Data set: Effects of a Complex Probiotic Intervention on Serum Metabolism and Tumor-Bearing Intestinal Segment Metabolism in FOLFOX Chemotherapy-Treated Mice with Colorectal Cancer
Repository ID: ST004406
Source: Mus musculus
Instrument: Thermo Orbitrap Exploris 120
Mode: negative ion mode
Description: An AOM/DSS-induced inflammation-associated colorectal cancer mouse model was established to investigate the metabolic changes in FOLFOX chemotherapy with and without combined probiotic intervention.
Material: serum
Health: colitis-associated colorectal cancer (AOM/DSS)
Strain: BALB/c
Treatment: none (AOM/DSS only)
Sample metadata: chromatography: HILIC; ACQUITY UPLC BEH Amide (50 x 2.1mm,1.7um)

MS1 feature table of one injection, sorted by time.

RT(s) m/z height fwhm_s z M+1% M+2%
213 667.938 2.2e4 7 - - -
213 659.921 1.9e4 7 - - -
213 732.904 1.7e4 6 - - -
214 148.970 7.6e4 19 - - -
214 146.958 4.5e4 6 - - -
214 147.963 4.2e4 39 - - -
214 535.957 2.5e4 9 - - -
214 597.915 2.1e4 6 - - -
214 347.989 1.7e4 12 - - -
214 685.400 1.7e4 6 - - -
215 118.051 1.5e5 7 - - -
215 162.939 3.4e4 14 - - -
215 672.969 3.4e4 13 - - -
215 429.992 2.9e4 15 - - -
215 606.941 2.7e4 12 - - -
215 472.003 2.4e4 11 - - -
215 720.890 2.0e4 10 - - -
215 647.941 1.9e4 7 - - -
215 688.942 1.9e4 6 - - -
215 105.989 1.8e4 10 - - -
215 641.442 1.8e4 3 - - -
215 445.130 1.6e4 10 - - -
215 224.023 1.7e5 2 - - -
215 217.119 5.0e4 2 - - -
215 577.969 3.1e4 9 - - -
215 272.883 2.3e4 12 - - -
215 802.895 1.6e4 7 - - -
216 971.485 6.0e4 3 2 87 -
216 173.009 4.2e4 2 - - -
216 696.930 3.1e4 13 - - -
216 654.920 2.4e4 12 - - -
216 634.032 2.0e4 10 - - -
217 548.955 4.8e4 16 - - -
217 466.953 3.5e4 16 - - -
217 650.978 2.0e4 10 - - -
217 736.923 1.8e4 6 - - -
218 108.093 3.8e4 3 - - -
218 524.994 2.5e4 10 - - -
218 638.889 2.0e4 7 - - -
218 778.933 1.8e4 10 - - -
218 511.995 1.7e4 13 - - -
219 657.320 9.1e4 2 - - -
219 712.963 2.0e4 9 - - -
219 150.031 6.2e4 5 - - -
219 345.068 3.5e4 3 - - -
219 165.005 3.2e4 5 - - -
219 767.003 1.7e4 5 - - -
219 706.983 1.7e4 6 - - -
220 661.040 6.7e4 6 - - -
220 146.960 4.1e4 3 - - -
220 743.042 3.3e4 6 - - -
221 115.003 4.6e5 3 - - -
221 601.019 3.8e4 5 - - -
221 453.044 2.0e4 5 - - -
222 495.055 9.2e4 6 - - -
222 331.049 7.2e4 6 - - -
222 579.037 6.8e4 5 1 26 -
222 577.058 5.3e4 6 - - -
222 683.022 4.8e4 6 - - -
222 313.930 4.3e4 14 - - -
222 146.958 3.4e4 7 - - -
222 497.034 3.3e4 8 - - -
222 267.072 2.9e4 4 - - -
222 595.011 2.8e4 5 - - -
222 266.089 2.8e4 19 - - -
222 593.032 2.8e4 5 - - -
222 637.079 2.5e4 5 - - -
222 663.106 2.5e4 3 - - -
222 765.025 2.3e4 5 - - -
222 616.993 2.2e4 6 - - -
222 829.090 2.0e4 4 - - -
222 759.015 2.0e4 5 - - -
223 413.052 1.1e5 5 - - -
223 473.073 8.4e4 5 1 15 -
223 249.046 8.4e4 10 - - -
223 391.070 8.1e4 6 - - -
223 555.076 5.2e4 5 - - -
223 477.118 4.8e4 4 - - -
223 309.067 4.8e4 11 - - -
223 559.121 4.2e4 6 - - -
223 581.103 4.1e4 6 - - -
223 499.100 3.9e4 2 - - -
223 371.042 3.6e4 10 - - -
223 395.115 3.4e4 8 - - -
223 677.014 3.1e4 5 - - -
223 519.016 3.0e4 5 - - -
223 747.088 2.9e4 3 - - -
223 511.029 2.9e4 5 - - -
223 429.026 2.8e4 4 - - -
223 665.085 2.6e4 3 - - -
223 476.047 2.5e4 4 - - -
223 641.124 2.4e4 3 - - -
223 289.039 2.2e4 4 - - -
223 698.995 2.1e4 6 - - -
223 236.952 2.1e4 14 - - -
223 416.027 1.9e4 5 - - -
223 276.931 1.9e4 10 - - -
223 437.014 1.9e4 3 - - -
224 118.050 1.1e6 2 1 6 -
224 215.032 1.2e5 3 - - -
